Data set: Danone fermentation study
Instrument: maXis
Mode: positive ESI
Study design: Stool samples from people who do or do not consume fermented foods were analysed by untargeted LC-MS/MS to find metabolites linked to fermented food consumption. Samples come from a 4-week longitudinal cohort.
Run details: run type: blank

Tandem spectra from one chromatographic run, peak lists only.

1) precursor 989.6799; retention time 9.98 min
Dominant (33-100%): m/z 989.6816
Intermediate (8-33%): m/z 87.0440, 965.6669, 986.1846, 986.6885, 987.1953, 987.7086
Minor (0-8%): m/z 81.0278, 287.1881, 291.2131, 371.2376, 966.1616, 966.6745, 988.1575

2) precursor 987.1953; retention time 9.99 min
Dominant (33-100%): m/z 87.0440, 966.1626, 987.2000
Intermediate (8-33%): m/z 157.1207, 487.3338, 784.5518, 901.6028, 902.0839, 903.1104, 939.6300, 965.6570, 966.6785, 984.6877, 985.2078

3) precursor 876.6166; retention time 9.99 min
Dominant (33-100%): m/z 337.1062, 872.5783, 873.0745, 873.5945, 874.0985
Intermediate (8-33%): m/z 81.0301, 157.1228, 291.2145, 827.5831, 855.5846, 856.0955, 856.5854, 874.5903, 874.6257

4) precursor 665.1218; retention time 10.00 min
Dominant (33-100%): m/z 81.0285, 87.0430, 115.0727, 117.0907, 175.1318, 186.1237, 215.1454, 244.1634, 505.3283, 621.4333, 663.4509
Intermediate (8-33%): m/z 258.1685, 302.2070, 665.1162

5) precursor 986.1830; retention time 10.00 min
Dominant (33-100%): m/z 87.0441, 965.6633, 966.1666, 966.6763, 986.1848
Intermediate (8-33%): m/z 117.0899, 203.1296, 313.1939, 337.1037, 473.2767, 533.3439, 902.6143, 937.1584, 983.7037

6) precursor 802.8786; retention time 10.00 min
Dominant (33-100%): m/z 783.5348, 800.5587, 802.8740
Intermediate (8-33%): m/z 87.0459, 200.1178, 783.8770, 784.2048, 787.2035, 798.8853, 799.6000, 800.0352, 800.8934, 801.0649, 801.2292

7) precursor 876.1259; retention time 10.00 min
Dominant (33-100%): m/z 872.5767, 873.0792, 873.6000, 874.1019, 876.1295
Intermediate (8-33%): m/z 157.1181, 177.1156, 337.2335, 555.3627, 849.5734, 855.5887, 873.7479, 874.0138, 874.5839

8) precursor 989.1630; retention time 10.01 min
Dominant (33-100%): m/z 989.1649
Intermediate (8-33%): m/z 87.0440, 986.1817, 986.6791, 987.1959
Minor (0-8%): m/z 81.0311, 337.1062, 937.1325, 965.6594, 966.1662, 966.6667, 985.4761, 985.7202, 986.0576

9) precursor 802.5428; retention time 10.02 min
Dominant (33-100%): m/z 800.5541, 800.8832, 802.5398
Intermediate (8-33%): m/z 87.0449, 117.0937, 302.2046, 337.1054, 783.8744, 784.1971, 799.5787, 800.6391
Minor (0-8%): m/z 799.5263, 800.0243, 800.7551

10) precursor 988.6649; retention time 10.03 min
Dominant (33-100%): m/z 988.6647
Intermediate (8-33%): m/z 87.0442, 986.1827, 986.6903
Minor (0-8%): m/z 99.0829, 203.1264, 261.1723, 943.1474, 965.6611, 966.1716, 966.6752, 967.1605, 984.7146, 986.6182

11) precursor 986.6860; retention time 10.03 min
Dominant (33-100%): m/z 87.0446, 965.6611, 986.6902
Intermediate (8-33%): m/z 117.0947, 186.1272, 203.1254, 417.2428, 763.4926, 901.6160, 937.1432, 966.1582, 966.6548, 983.7003, 984.2078

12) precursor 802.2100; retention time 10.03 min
Dominant (33-100%): m/z 800.5468, 802.2068
Intermediate (8-33%): m/z 87.0442, 215.1408, 226.9555, 229.1409, 291.2315, 374.2537, 783.5491, 783.8796, 784.5464, 799.5558, 800.6286, 800.6776

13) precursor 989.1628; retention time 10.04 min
Dominant (33-100%): m/z 989.1609
Intermediate (8-33%): m/z 87.0427, 986.1832, 986.6870, 987.1860
Minor (0-8%): m/z 203.1310, 337.1020, 937.9659, 965.6606, 966.1621, 966.6506, 967.1877, 985.2014, 987.1030

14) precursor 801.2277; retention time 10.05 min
Dominant (33-100%): m/z 87.0448, 117.0884, 233.1752, 337.0999, 563.3700, 783.5353, 784.2078
Intermediate (8-33%): m/z 135.1039, 316.2038, 401.1445, 648.1172, 743.1051, 798.5551, 799.5670

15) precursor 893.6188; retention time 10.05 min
Dominant (33-100%): m/z 893.6154
Intermediate (8-33%): m/z 337.1042, 583.4001, 783.5478, 783.8743, 784.2271, 814.5324, 814.5660, 841.2485, 841.5825, 841.9213, 842.5853, 891.1379, 891.6414

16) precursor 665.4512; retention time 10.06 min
Dominant (33-100%): m/z 81.0297, 87.0429, 117.0903, 175.1337, 200.1167, 229.1411, 247.8250, 258.1623, 651.7714, 662.1845, 663.4702, 665.4580
Intermediate (8-33%): m/z 257.1629, 273.1809

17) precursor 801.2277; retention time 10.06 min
Dominant (33-100%): m/z 81.0302, 87.0418, 99.0807, 101.0972, 175.1315, 203.1302, 313.2003, 496.8327, 783.8734, 784.2078, 795.8933, 799.5123, 799.6501, 801.2157

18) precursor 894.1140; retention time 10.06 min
Dominant (33-100%): m/z 894.1161
Intermediate (8-33%): m/z 90.9753, 222.9725, 337.1053, 783.5295, 783.8511, 842.2438, 842.9110, 884.3281, 891.1413, 891.6290, 892.1426
Minor (0-8%): m/z 488.3267, 842.6156

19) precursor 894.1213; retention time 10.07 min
Dominant (33-100%): m/z 894.1249
Intermediate (8-33%): m/z 99.0803, 337.1186, 841.5757, 841.9084, 842.2613, 891.1379, 891.6362
Minor (0-8%): m/z 87.0425, 203.1242, 365.1277, 726.9415, 814.5846, 879.6179

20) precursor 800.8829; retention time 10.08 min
Dominant (33-100%): m/z 800.8814
Intermediate (8-33%): m/z 87.0421, 117.0909, 145.0849, 175.1288, 233.1711, 248.1604, 337.1016, 417.2372, 679.4488, 783.5334, 783.8699, 798.8936, 799.2427

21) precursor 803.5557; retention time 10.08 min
Dominant (33-100%): m/z 783.5393, 800.5458, 800.8895, 803.5488
Intermediate (8-33%): m/z 87.0432, 233.1725, 371.2452, 783.8745, 784.2160, 801.0449, 801.2109, 801.5522, 801.8812, 801.9092

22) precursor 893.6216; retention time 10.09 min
Dominant (33-100%): m/z 893.6185
Intermediate (8-33%): m/z 157.1233, 841.5768, 841.9126, 842.9151, 872.6009
Minor (0-8%): m/z 175.1396, 441.2830, 722.6151, 784.2179, 842.2469, 889.9591, 891.1263, 891.6548

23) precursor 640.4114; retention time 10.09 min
Dominant (33-100%): m/z 640.4121
Intermediate (8-33%): m/z 90.9743, 117.0900, 175.1345, 200.1211, 216.8286, 282.2755, 337.1028, 636.9347, 637.1782, 637.4257, 637.5535, 637.9474, 638.4175

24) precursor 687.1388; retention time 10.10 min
Dominant (33-100%): m/z 685.4352, 687.1403
Intermediate (8-33%): m/z 81.0313, 88.0479, 117.0923, 186.1240, 267.1776, 305.8784, 325.2178, 409.2663, 679.4722, 683.4376, 684.7946, 685.1776

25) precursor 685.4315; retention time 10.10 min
Dominant (33-100%): m/z 685.4332
Intermediate (8-33%): m/z 117.0919, 207.0109, 267.1760, 273.1866, 337.1044, 339.1149, 467.3051, 643.4596
Minor (0-8%): m/z 87.0426, 95.0889, 261.1687, 584.0766, 683.4465

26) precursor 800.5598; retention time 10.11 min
Dominant (33-100%): m/z 337.1019, 800.5632
Intermediate (8-33%): m/z 87.0425, 175.0988, 200.1220, 258.1671, 305.8630, 371.2504, 467.3085, 640.4323, 759.5391, 792.2786, 795.5278, 798.9109

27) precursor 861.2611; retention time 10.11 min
Dominant (33-100%): m/z 861.2660
Intermediate (8-33%): m/z 87.0441, 554.3731, 698.4655, 795.5401, 802.5177, 802.8652, 803.2260, 845.2526, 858.6006, 858.9259, 859.2606, 859.5984
Minor (0-8%): m/z 857.6259

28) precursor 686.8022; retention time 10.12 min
Dominant (33-100%): m/z 686.8007
Intermediate (8-33%): m/z 81.0335, 87.0426, 117.0911, 244.1673, 267.1855, 684.4653
Minor (0-8%): m/z 186.1241, 233.1795, 313.2026, 333.1927, 409.2713, 553.3706, 683.9507

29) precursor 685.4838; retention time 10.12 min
Dominant (33-100%): m/z 117.0880, 139.0770, 157.1235, 159.1347, 190.9023, 229.1419, 245.1847, 273.1810, 320.9616, 325.8990, 367.1351, 371.1821, 383.2603, 429.3052

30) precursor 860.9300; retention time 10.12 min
Dominant (33-100%): m/z 860.9256
Intermediate (8-33%): m/z 117.0882, 802.5369, 802.8646, 803.2076, 842.2384, 858.5816, 858.9385, 859.2824
Minor (0-8%): m/z 409.2668, 449.8246, 496.3248, 763.4814, 802.2043
